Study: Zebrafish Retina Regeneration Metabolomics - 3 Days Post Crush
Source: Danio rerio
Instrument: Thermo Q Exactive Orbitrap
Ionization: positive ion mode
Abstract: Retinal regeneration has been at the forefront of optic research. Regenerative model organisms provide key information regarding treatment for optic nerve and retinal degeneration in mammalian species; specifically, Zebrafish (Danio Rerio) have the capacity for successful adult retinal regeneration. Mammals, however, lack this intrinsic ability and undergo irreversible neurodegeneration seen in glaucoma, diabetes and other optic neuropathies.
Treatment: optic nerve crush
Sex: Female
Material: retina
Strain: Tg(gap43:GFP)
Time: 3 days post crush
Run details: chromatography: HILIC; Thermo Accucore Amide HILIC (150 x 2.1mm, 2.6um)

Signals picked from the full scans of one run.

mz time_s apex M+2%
132.077 372 3.4e9 -
263.146 372 1.9e8 1
133.080 372 1.4e8 1
133.074 372 3.5e7 -
525.285 372 1.4e7 -
264.143 372 4.7e6 -
394.215 372 4.0e6 -
285.128 374 1.9e7 -
236.149 374 8.9e6 -
416.197 374 4.9e6 -
139.098 376 1.5e7 -
217.107 376 5.7e6 -
198.087 379 1.6e9 1
110.072 379 3.3e7 -
180.077 379 2.0e7 -
199.084 379 1.8e7 -
417.149 379 9.0e6 -
220.069 380 4.8e7 -
126.103 380 1.2e7 -
245.113 380 1.1e7 -
236.043 380 6.5e6 10
162.112 381 1.5e7 -
198.091 381 4.7e6 -
141.066 382 5.7e6 -
163.116 383 2.5e7 -
120.066 383 1.3e7 -
289.139 384 1.5e7 -
162.116 385 4.6e6 -
132.077 386 8.9e7 -
163.116 386 5.3e7 1
175.108 386 2.1e7 -
114.092 386 7.5e6 -
247.057 386 6.7e6 -
269.039 386 4.4e6 -
164.117 386 4.1e6 -
120.066 387 2.7e7 -
129.066 387 2.5e7 -
212.103 387 1.4e7 -
76.040 387 5.9e6 -
184.073 387 5.1e6 -
102.055 387 4.2e6 -
156.964 387 3.9e6 -
189.123 388 2.2e7 -
162.116 388 3.6e6 -
176.092 389 4.8e7 -
161.092 389 9.6e6 -
246.145 389 5.7e6 -
365.105 390 4.1e7 2
146.117 390 2.2e7 -
707.221 390 7.9e6 -
162.076 390 7.5e6 -
418.155 390 5.4e6 -
325.112 390 3.7e6 -
213.100 392 1.1e7 -
262.128 392 6.1e6 -
212.103 393 1.1e9 1
234.085 393 5.6e6 -
96.068 393 4.4e6 -
147.076 394 1.3e8 -
130.050 394 7.7e7 -
170.117 395 4.8e6 -
130.050 396 2.9e8 1
191.102 396 7.3e6 -
175.108 396 7.1e6 -
365.105 397 3.1e7 -
707.221 397 7.8e6 9
360.149 397 6.6e6 -
217.107 397 5.6e6 -
147.076 398 4.7e8 1
148.080 398 2.6e7 1
84.045 398 8.6e6 -
101.071 398 6.8e6 -
148.073 398 3.6e6 4
109.060 399 1.6e7 -
229.154 399 1.0e7 -
264.119 399 5.4e6 -
385.128 399 4.3e6 7
511.174 399 3.8e6 -
130.050 401 2.9e8 1
144.102 401 1.3e7 -
147.076 402 4.6e8 -
169.058 402 9.1e7 1
185.032 402 5.7e6 8
191.040 402 5.0e6 -
132.102 402 3.8e6 -
151.048 403 1.2e7 -
152.032 403 1.1e7 -
170.062 403 5.0e6 -
155.081 404 6.0e6 -
169.058 405 8.4e7 1
148.060 406 1.3e7 -
132.077 407 2.3e7 -
159.076 407 1.3e7 -
102.055 408 2.0e7 -
170.042 408 1.4e7 -
84.045 408 1.2e7 -
114.092 408 7.5e6 -
198.087 408 6.7e6 -
192.024 408 4.6e6 -
434.126 408 3.9e6 -
148.060 409 4.1e8 1
130.050 409 1.6e8 -
198.085 409 2.4e7 -
155.043 409 5.7e6 -
214.059 409 4.0e6 7
176.103 410 7.8e7 1
159.076 410 4.8e7 1
133.061 410 7.0e6 -
166.053 410 5.3e6 5
185.165 411 5.8e7 -
238.045 411 1.3e7 -
184.073 411 1.1e7 -
167.154 411 3.9e6 -
216.063 412 2.3e7 2
102.055 412 1.8e7 -
241.154 412 6.8e6 -
153.102 413 4.9e6 -
202.064 414 1.0e8 5
348.070 414 3.8e7 1
264.119 415 7.4e6 -
198.089 416 3.7e7 1
226.118 416 1.1e7 -
401.106 416 5.8e6 9
308.091 421 9.0e7 4
365.139 421 1.6e7 5
330.073 421 1.1e7 4
290.134 421 8.6e6 1
231.170 421 6.3e6 -
132.077 423 1.3e7 -
217.107 423 5.9e6 -
258.110 428 7.0e6 -
349.054 428 6.0e6 2
137.046 428 3.9e6 -
351.176 434 4.7e6 -
114.092 437 7.8e6 -
104.107 437 3.9e6 -
217.107 438 6.0e6 -
258.110 439 7.9e8 1
280.092 439 1.4e7 1
104.107 439 8.8e6 -
515.212 439 6.1e6 -
104.107 443 5.2e6 -
183.124 443 3.9e6 -
193.082 445 3.6e6 -
527.158 446 9.3e6 4
132.077 446 4.6e6 -
203.150 448 1.2e7 -
348.070 448 5.9e6 -
276.119 448 4.1e6 -
184.073 449 1.8e7 1
522.203 449 1.0e7 4
325.113 449 7.8e6 2
148.060 449 5.7e6 -
147.076 449 5.4e6 1
85.029 449 4.8e6 -
130.050 449 4.3e6 -
127.039 449 4.1e6 -
97.029 449 3.9e6 -
275.052 450 9.3e6 -
364.065 451 1.1e7 1
134.045 457 5.0e6 -
217.107 459 5.4e6 -
181.139 464 3.4e8 -
175.119 464 9.4e7 -
180.136 464 1.7e7 -
182.136 464 4.8e6 -
161.128 468 2.7e7 -
126.091 468 5.1e6 -
143.118 468 5.0e6 -
114.092 469 7.7e6 -
217.107 469 6.0e6 -
156.077 472 6.4e6 -
147.113 474 1.1e7 -
130.086 475 1.0e7 -
156.077 476 1.8e7 -
217.107 476 6.0e6 -
161.128 477 3.3e7 -
130.086 477 2.0e7 -
141.959 477 4.1e6 -
147.113 478 4.7e7 -
116.071 478 7.1e6 -
133.097 479 8.0e6 -
144.102 479 4.8e6 -
156.077 480 6.4e7 -
116.071 480 8.7e6 -
246.156 480 5.7e6 -
110.072 480 5.7e6 -
175.144 483 5.2e6 -
110.072 484 2.7e7 -
110.072 486 3.7e7 -
243.074 486 5.3e6 2
229.058 486 3.9e6 -
157.074 488 4.3e6 -
156.077 490 3.9e8 -
184.073 491 9.1e6 -
110.072 494 3.6e7 -
156.077 495 3.6e8 -
241.129 497 1.3e7 -
170.092 498 1.3e7 1
114.092 500 7.7e6 -
178.059 502 5.5e6 -
151.035 504 8.1e6 29
110.009 504 7.8e6 -
128.019 505 1.1e7 14
151.035 506 1.6e7 14
179.128 514 6.9e6 -
189.160 516 5.5e6 1
156.077 519 3.1e8 -
323.128 520 3.1e7 5
110.072 520 2.0e7 -
178.059 521 4.6e6 -
157.080 522 1.4e7 -
114.092 522 7.5e6 -
217.107 524 6.1e6 -
114.092 529 7.6e6 -
190.144 529 5.6e6 -
157.080 533 8.5e6 -
156.077 542 1.1e8 -
110.072 542 1.0e7 -
184.073 544 5.9e6 1
613.159 544 4.4e6 8
125.986 548 6.0e6 -
217.107 548 5.4e6 -
157.080 548 3.9e6 -
125.986 559 1.0e7 -
217.107 559 5.2e6 -
125.986 561 1.0e7 1
125.986 569 7.7e6 -
156.077 570 5.8e6 -
217.107 570 5.2e6 -
217.107 580 5.1e6 -
156.077 583 4.8e6 -
204.134 591 4.0e6 -
156.077 596 6.4e6 -
206.055 596 4.3e6 -
114.092 598 7.0e6 -
217.107 600 5.4e6 -
184.073 605 4.8e7 -
190.144 605 5.8e6 -
206.055 605 5.7e6 -
206.055 612 6.2e6 -
217.107 618 5.5e6 -
156.077 625 3.9e6 -
217.107 626 5.5e6 -
217.107 642 5.3e6 -
114.092 659 7.1e6 -
217.107 660 5.4e6 -
114.092 680 7.3e6 -
122.097 682 3.7e6 -
114.092 687 7.7e6 -
217.107 687 5.5e6 -
84.081 688 4.7e6 -
114.092 689 7.7e6 -
84.081 692 6.1e6 -
84.081 695 8.9e6 -
217.107 696 5.5e6 -
84.081 700 1.0e7 -
217.107 700 5.7e6 -
114.092 706 9.4e6 -
217.107 707 5.9e6 -
135.102 707 3.6e6 -
114.092 711 9.4e6 -
217.107 721 5.6e6 -
114.092 726 9.4e6 -
217.107 726 5.6e6 -
114.092 736 9.4e6 -
135.102 743 3.7e6 -
217.107 745 5.7e6 -
135.102 749 3.6e6 -
114.092 754 9.3e6 -
217.107 754 5.8e6 -
114.092 761 9.5e6 -
217.107 765 5.7e6 -
108.081 771 3.7e6 -
114.092 772 9.4e6 -
217.107 774 5.7e6 -
122.097 778 3.8e6 -
135.102 784 3.6e6 -
108.081 787 4.6e6 -
122.097 788 4.4e6 -
114.092 797 9.2e6 -
217.107 797 5.8e6 -
114.091 805 9.0e6 -
122.097 807 6.6e6 -
217.107 807 5.9e6 -
130.159 813 3.7e6 -
122.097 816 9.9e6 -
114.092 817 9.1e6 -
130.159 817 4.0e6 -
108.081 819 4.8e6 -
114.092 823 9.3e6 -
122.097 825 1.9e7 -
130.159 831 4.1e6 -
122.097 833 2.4e7 -
114.092 834 9.1e6 -
114.092 836 9.5e6 -
122.097 837 3.4e7 -
108.081 837 5.0e6 -
130.159 838 4.4e6 -
108.081 839 5.0e6 -
217.107 840 5.8e6 -
114.092 844 9.6e6 -
122.097 848 4.0e7 -
122.097 850 4.3e7 -
130.159 852 4.5e6 -
108.081 853 5.1e6 -
123.100 853 3.6e6 -
122.097 856 4.4e7 -
217.107 856 6.0e6 -
130.159 856 4.6e6 -
114.092 861 9.4e6 -
114.092 863 9.5e6 -
217.107 867 6.0e6 -
122.097 873 4.5e7 -
114.092 873 9.7e6 -
130.159 873 4.7e6 -
108.081 874 5.0e6 -
123.100 879 3.9e6 -
217.107 880 5.9e6 -
114.092 882 9.1e6 -
114.092 884 9.6e6 -
217.107 884 5.7e6 -
114.092 887 9.4e6 -
136.112 887 3.6e6 -
217.107 889 6.0e6 -
123.100 889 4.0e6 -
114.092 894 9.5e6 -
130.159 894 4.6e6 -
123.100 900 3.8e6 -
